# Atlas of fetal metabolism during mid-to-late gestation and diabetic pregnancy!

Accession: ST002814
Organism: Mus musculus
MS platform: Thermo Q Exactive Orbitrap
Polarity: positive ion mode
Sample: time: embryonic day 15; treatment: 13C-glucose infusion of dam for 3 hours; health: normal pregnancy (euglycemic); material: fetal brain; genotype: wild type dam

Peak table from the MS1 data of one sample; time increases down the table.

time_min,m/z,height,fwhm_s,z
16.63,861.7783,1.5e4,14,-
16.63,892.7793,1.4e4,17,-
16.63,777.7964,1.4e4,14,-
16.63,903.7697,1.4e4,14,-
16.63,819.7886,1.3e4,14,-
16.63,934.7708,1.3e4,14,-
16.63,216.0660,1.3e4,38,-
16.63,755.8148,1.3e4,17,-
16.63,797.8058,1.2e4,14,-
16.63,609.8325,1.1e4,17,-
16.63,104.0085,7.2e3,14,-
16.63,153.1272,6.2e3,222,-
16.68,106.9718,2.4e5,24,-
16.68,128.9143,3.1e4,24,-
16.68,816.7840,3.0e4,13,-
16.68,128.9373,2.7e4,24,-
16.68,900.7663,2.6e4,13,-
16.68,640.8324,2.5e4,14,-
16.68,586.8194,2.1e4,13,-
16.68,128.9487,1.9e4,17,-
16.68,168.8874,1.4e4,31,-
16.68,984.7483,1.4e4,17,-
16.68,651.8231,1.4e4,17,-
16.68,168.9221,1.2e4,14,-
16.68,143.9845,7.7e3,21,-
16.74,290.8834,1.1e5,17,-
16.74,334.8730,1.0e5,17,-
16.74,542.8558,6.9e4,17,-
16.74,396.8733,6.8e4,17,-
16.74,356.8547,5.2e4,14,-
16.74,648.8197,4.8e4,17,-
16.74,564.8377,4.6e4,17,-
16.74,418.8554,4.1e4,14,-
16.74,732.8019,3.7e4,13,-
16.74,502.8373,3.2e4,17,-
16.74,396.8473,3.2e4,17,-
16.74,480.8555,3.0e4,14,-
16.74,268.9015,2.9e4,17,-
16.74,710.8197,2.4e4,13,-
16.74,626.8376,2.3e4,17,-
16.74,670.8013,2.2e4,13,-
16.74,462.8191,2.1e4,13,-
16.74,458.8736,2.0e4,17,-
16.74,692.7835,1.6e4,13,-
16.74,630.7851,1.1e4,14,-
16.80,250.8911,2.7e5,17,-
16.80,312.8911,1.5e5,17,-
16.80,228.9093,7.9e4,20,-
16.80,290.9094,6.9e4,20,-
16.80,186.9177,5.2e4,20,-
16.80,558.8297,5.0e4,13,-
16.80,374.8914,4.2e4,17,-
16.80,580.8115,3.7e4,13,-
16.80,372.8287,3.1e4,17,-
16.80,144.9724,2.8e4,20,-
16.80,144.9078,2.5e4,20,-
16.80,224.9120,1.6e4,52,-
16.80,228.0062,1.1e4,44,-
16.80,144.9199,9.0e3,13,-
16.85,266.8650,2.3e5,17,-
16.85,328.8651,1.2e5,17,-
16.85,350.8470,6.9e4,17,-
16.85,306.8573,6.6e4,17,-
16.85,412.8471,4.9e4,17,-
16.85,574.8037,4.7e4,17,-
16.85,390.8653,3.4e4,17,-
16.85,268.8630,3.2e4,17,-
16.85,450.8031,1.6e4,14,-
16.85,330.8628,1.6e4,13,-
16.85,112.9799,1.1e4,38,-
16.91,122.9455,2.1e5,31,-
16.91,202.8916,9.8e4,24,-
16.91,306.8832,9.4e4,24,-
16.91,244.8831,8.7e4,20,-
16.91,80.9543,7.1e4,31,-
16.91,590.7776,6.4e4,17,-
16.91,322.8313,5.9e4,20,-
16.91,366.8210,5.7e4,17,-
16.91,428.8212,5.5e4,17,-
16.91,612.7593,3.6e4,14,-
16.91,144.9457,3.0e4,20,-
16.91,712.7149,2.9e4,10,-
16.91,160.9565,2.9e4,28,-
16.91,490.8216,2.6e4,14,-
16.91,144.9748,2.2e4,20,-
16.91,272.0322,2.1e4,30,-
16.91,388.8026,2.1e4,17,-
16.91,592.7755,1.9e4,24,-
16.91,404.7769,1.8e4,49,-
16.91,812.6702,1.7e4,14,-
16.91,284.8754,1.6e4,17,-
16.91,246.8814,1.4e4,28,-
16.91,566.7327,1.3e4,52,-
16.96,282.8389,2.5e5,28,-
16.96,344.8390,1.3e5,24,-
16.96,284.8370,5.8e4,28,-
16.96,406.8394,4.4e4,24,-
16.96,628.7334,4.0e4,17,-
16.96,506.7954,3.8e4,28,-
16.96,346.8370,3.1e4,28,-
16.96,728.6890,2.8e4,38,-
16.96,222.9013,2.7e4,24,-
16.96,94.9193,2.3e4,21,-
16.96,528.7775,2.1e4,17,-
16.96,446.7928,2.1e4,31,-
16.96,690.7329,2.0e4,17,-
16.96,124.9436,1.8e4,31,-
16.96,766.6438,1.6e4,35,-
16.96,828.6453,1.6e4,31,-
16.96,384.7928,1.6e4,45,-
16.96,630.7314,1.4e4,38,-
16.96,730.6884,1.3e4,38,-
16.96,667.7192,1.2e4,24,-
16.96,790.6888,1.2e4,31,-
16.96,78.9486,1.0e4,24,-
16.96,249.9465,8.7e3,59,-
17.02,360.8129,2.1e5,24,-
17.02,322.8572,2.0e5,24,-
17.02,218.8655,1.2e5,28,-
17.02,422.8132,8.1e4,21,-
17.02,444.7950,7.4e4,28,-
17.02,606.7514,7.0e4,38,-
17.02,382.7949,5.8e4,28,-
17.02,338.8052,4.7e4,31,-
17.02,176.8120,4.5e4,17,-
17.02,324.8550,4.4e4,24,-
17.02,354.7789,4.3e4,24,-
17.02,644.7073,4.2e4,45,1
17.02,160.9544,4.1e4,28,-
17.02,160.9226,3.8e4,21,-
17.02,624.7234,3.7e4,28,-
17.02,544.7513,3.5e4,38,-
17.02,160.8941,3.0e4,24,-
17.02,744.6629,2.8e4,49,-
17.02,706.7068,2.6e4,24,-
17.02,164.8974,2.4e4,24,-
17.02,160.8456,2.4e4,24,-
17.02,160.8955,2.4e4,21,-
17.02,608.7496,2.3e4,49,-
17.02,844.6197,2.2e4,28,1
17.02,400.7671,1.9e4,24,-
17.02,806.6631,1.8e4,31,-
17.02,746.6622,1.7e4,38,-
17.02,482.7515,1.7e4,45,-
17.02,928.6007,1.5e4,35,-
17.02,708.7060,1.3e4,31,-
17.02,582.7070,1.3e4,49,-
17.02,160.8923,1.2e4,31,-
17.02,176.9064,1.2e4,14,-
17.02,351.0984,1.2e4,28,-
17.02,250.0937,1.1e4,42,-
17.02,546.7494,1.1e4,49,-
17.02,332.1612,1.1e4,38,-
17.02,682.6622,1.1e4,45,-
17.02,626.7252,1.1e4,45,-
17.02,633.7151,1.0e4,24,-
17.02,666.6885,9.7e3,45,-
17.02,866.5989,9.3e3,45,-
17.02,220.8637,8.5e3,17,-
17.02,830.6430,8.4e3,35,-
17.02,504.7336,7.5e3,35,-
17.08,338.8311,2.7e5,21,1
17.08,232.8413,2.6e5,21,-
17.08,376.7869,1.8e5,18,-
17.08,238.8751,1.7e5,21,-
17.08,314.7866,1.6e5,18,-
17.08,140.9173,1.2e5,24,-
17.08,288.0061,9.4e4,38,1
17.08,438.7872,9.4e4,24,-
17.08,460.7690,9.2e4,24,-
17.08,622.7253,8.7e4,28,-
17.08,243.9801,8.5e4,35,-
17.08,180.8711,8.5e4,21,-
17.08,79.9902,7.9e4,24,-
17.08,234.8394,6.7e4,21,-
17.08,522.7695,6.7e4,24,-
17.08,362.8108,6.4e4,24,-
17.08,378.7847,6.3e4,21,-
17.08,476.7430,6.2e4,21,-
17.08,198.9225,6.2e4,55,-
17.08,316.7847,5.7e4,18,-
17.08,398.7690,5.1e4,28,-
17.08,660.6810,4.6e4,28,-
17.08,240.8732,3.8e4,24,-
17.08,232.0399,3.7e4,59,-
17.08,440.7850,3.4e4,18,-
17.08,640.6976,3.3e4,18,1
17.08,462.7669,3.3e4,24,-
17.08,560.7252,3.2e4,28,-
17.08,760.6364,2.9e4,24,-
17.08,478.7411,2.8e4,21,-
17.08,414.7432,2.8e4,21,-
17.08,424.8112,2.7e4,21,-
17.08,540.7416,2.7e4,18,-
17.08,662.6793,2.6e4,24,-
17.08,722.6800,2.4e4,24,-
17.08,524.7676,2.3e4,24,-
17.08,137.9801,2.3e4,91,-
17.08,153.9576,2.1e4,91,-
17.08,822.6371,2.1e4,21,-
17.08,421.1724,2.0e4,42,-
17.08,576.6987,1.9e4,21,-
17.08,98.9261,1.9e4,21,-
17.08,370.7532,1.8e4,21,-
17.08,562.7231,1.8e4,24,-
17.08,860.5926,1.8e4,21,-
17.08,762.6353,1.7e4,24,-
17.08,340.8034,1.5e4,28,-
17.08,678.6531,1.5e4,17,-
17.08,160.9068,1.4e4,31,-
17.08,356.7770,1.3e4,21,-
17.08,683.6931,1.3e4,24,-
17.08,598.6801,1.3e4,18,-
17.08,653.6929,1.3e4,28,-
17.08,798.5911,1.2e4,17,-
17.08,245.9785,1.2e4,35,-
17.08,157.9793,1.2e4,70,-
17.08,436.7237,1.2e4,17,-
17.08,726.6833,1.1e4,32,-
17.08,824.6359,1.1e4,32,-
17.08,216.9089,1.1e4,70,-
17.08,178.8096,9.9e3,18,-
17.08,81.9883,9.6e3,21,-
17.08,703.6707,9.3e3,42,-
17.08,498.7250,9.3e3,24,-
17.08,808.6617,9.2e3,24,-
17.08,826.6378,7.9e3,24,-
17.08,350.0062,7.6e3,52,-
17.08,962.5447,7.5e3,14,-
17.08,351.1306,7.2e3,66,-
17.14,277.0942,6.0e4,66,1
17.14,638.6989,5.4e4,21,-
17.14,538.7433,5.4e4,21,-
17.14,176.8489,5.3e4,21,-
17.14,176.9382,4.7e4,24,-
17.14,94.9198,3.7e4,17,-
17.14,160.8783,3.7e4,24,-
17.14,94.9060,3.5e4,17,-
17.14,176.8143,3.4e4,28,-
17.14,94.9552,2.8e4,32,-
17.14,176.8817,2.2e4,21,-
17.14,676.6546,2.0e4,21,-
17.14,738.6535,1.9e4,21,-
17.14,94.9266,1.7e4,28,-
17.14,143.9266,1.7e4,21,-
17.14,416.7406,1.6e4,21,-
17.14,420.7509,1.5e4,59,-
17.14,724.6798,1.4e4,21,-
17.14,176.8854,1.4e4,18,-
17.14,944.5760,1.4e4,32,-
17.14,740.6529,1.3e4,17,-
17.14,198.8982,1.3e4,28,-
17.14,280.8272,1.2e4,18,-
17.14,250.0064,1.1e4,18,-
17.14,178.8466,1.1e4,14,-
17.14,684.6926,1.0e4,35,-
17.14,112.9314,1.0e4,85,-
17.14,783.6494,1.0e4,17,-
17.14,695.6840,1.0e4,28,-
17.14,776.6103,1.0e4,14,-
17.14,578.6970,9.6e3,45,-
17.14,733.6702,9.6e3,28,-
17.14,250.1561,9.5e3,38,-
17.14,610.7028,8.4e3,45,-
17.14,838.6102,7.9e3,14,-
17.14,698.6357,7.9e3,14,-
17.14,784.6148,7.9e3,38,-
17.14,260.8983,7.5e3,56,-
17.14,794.6394,7.5e3,24,-
17.14,602.7153,7.3e3,42,-
17.14,802.6276,6.6e3,14,-
17.20,89.0690,2.4e4,28,-
17.20,176.9024,2.4e4,24,-
17.20,94.9410,2.0e4,21,-
17.20,160.9247,1.6e4,28,-
17.20,240.8859,1.4e4,63,-
17.20,591.7245,9.4e3,42,-
17.20,692.6803,8.9e3,24,-
17.20,686.6969,8.4e3,28,-
17.20,634.7149,8.4e3,38,-
17.20,803.6249,8.0e3,35,-
17.20,753.6482,7.9e3,21,-
17.20,702.6705,7.2e3,21,-
17.20,552.7377,6.2e3,35,-
17.26,603.7150,8.5e3,31,-
17.26,118.1004,7.0e3,98,-
17.31,212.0149,2.6e4,24,-
17.31,350.8471,8.4e3,21,-
17.31,235.0797,6.3e3,17,-
17.31,142.0054,5.3e3,17,-
17.37,324.8292,6.0e3,24,-
17.43,118.0907,4.2e3,68,-
17.55,148.0965,6.5e3,336,-
17.55,218.1022,4.1e3,28,-
17.60,250.0072,7.4e3,28,-
17.60,212.0754,7.1e3,74,-
17.60,561.7238,6.4e3,18,-
17.60,200.1833,6.0e3,333,-
17.60,146.1174,5.7e3,17,-
17.60,553.7368,4.9e3,18,-
17.60,342.1692,4.8e3,14,-
17.66,838.6117,9.0e3,14,-
17.66,678.6528,8.9e3,14,-
17.66,776.6104,7.7e3,14,-
17.66,280.8439,6.1e3,21,-
17.66,500.7005,5.4e3,14,-
17.72,172.9192,2.7e4,70,-
17.72,254.8645,2.3e4,35,-
17.72,336.8097,1.7e4,28,-
17.72,372.7775,1.0e4,28,-
17.72,418.7551,9.0e3,24,-
17.72,454.7243,8.4e3,21,-
17.72,698.6355,7.1e3,14,-
17.72,118.0725,6.7e3,177,-
17.72,536.6681,6.6e3,18,-
17.72,402.7814,6.2e3,32,-
17.72,250.8068,5.3e3,14,-
17.72,256.8623,4.8e3,18,-
17.72,142.1225,4.2e3,21,-
17.78,234.8652,1.7e4,28,-
17.78,332.7880,1.3e4,31,-
17.78,290.8315,1.2e4,31,-
17.78,520.6936,6.5e3,28,-
17.78,387.9623,5.3e3,14,-
17.84,212.1776,4.5e4,17,-
17.84,250.8429,2.9e4,35,-
17.84,320.8360,1.3e4,42,-
17.84,212.8515,1.2e4,31,-
17.84,356.8032,1.1e4,35,-
17.84,332.8412,9.1e3,28,-
17.84,438.7497,8.8e3,31,-
17.84,236.8629,6.3e3,17,-
17.84,174.9173,5.0e3,17,-
17.84,334.7870,4.4e3,14,-
17.90,194.8767,3.4e4,38,-
17.90,152.9200,2.3e4,38,-
17.90,238.8906,1.7e4,49,-
17.90,316.8145,1.6e4,35,-
17.90,274.8577,1.5e4,38,-
17.90,174.8958,1.2e4,38,-
17.90,250.8965,9.4e3,25,-
17.90,410.8185,8.4e3,21,-
17.90,154.9178,6.6e3,25,-
17.90,294.8852,5.8e3,14,-
17.90,282.8801,5.7e3,18,-
17.90,276.8557,5.7e3,25,-
17.90,252.8406,5.5e3,21,-
17.90,212.9115,5.5e3,31,-
17.90,185.1169,4.7e3,35,-
17.90,504.7186,4.5e3,14,-
17.90,118.0820,3.8e3,82,-
17.95,218.8911,2.2e4,25,-
17.95,316.8675,7.7e3,21,-
17.95,372.8627,7.4e3,18,-
17.95,220.8893,7.4e3,21,-
17.95,235.9028,6.6e3,28,-
17.95,422.7751,6.3e3,28,-
17.95,186.9179,5.3e3,32,-
17.95,328.8733,4.9e3,14,-
17.95,398.8139,4.5e3,14,-
17.95,371.9887,4.3e3,21,-
18.01,234.8693,3.1e4,21,-
18.01,156.9453,2.2e4,32,-
18.01,300.8406,1.6e4,28,-
18.01,211.9568,1.4e4,35,-
18.01,258.8838,1.3e4,25,-
18.01,196.8781,1.2e4,25,-
18.01,394.8451,1.1e4,25,-
18.01,222.9168,1.0e4,32,-
18.01,200.9349,8.1e3,91,-
18.01,212.9406,7.8e3,32,-
18.01,244.9247,6.1e3,28,-
18.01,139.9778,4.2e3,28,-
18.01,412.8474,4.1e3,18,-
18.01,406.8009,4.1e3,14,-
18.08,209.0686,6.4e4,67,1
18.08,212.1748,4.6e4,32,-
18.08,142.0264,3.1e4,43,-
18.08,136.9461,2.0e4,36,-
18.08,289.9334,1.9e4,36,-
18.08,219.9291,1.4e4,39,-
18.08,158.9218,1.4e4,39,-
18.08,235.9565,1.1e4,43,-
18.08,234.9224,1.1e4,32,-
18.08,290.9172,1.0e4,36,-
18.08,454.8121,8.5e3,25,-
18.08,350.8472,6.1e3,21,-
18.08,308.8815,6.1e3,32,-
18.08,152.9235,6.0e3,22,-
18.08,313.9330,5.8e3,58,-
18.08,322.9020,5.2e3,25,-
18.08,196.9378,4.9e3,18,-
18.08,290.9093,4.8e3,18,-
18.08,182.9487,3.9e3,15,-
18.13,212.1302,4.1e4,18,-
18.13,218.8953,3.3e4,44,-
18.13,178.9027,3.1e4,36,-
18.13,202.9177,2.5e4,32,-
18.13,180.9039,1.2e4,43,-
18.13,356.8889,1.2e4,36,-
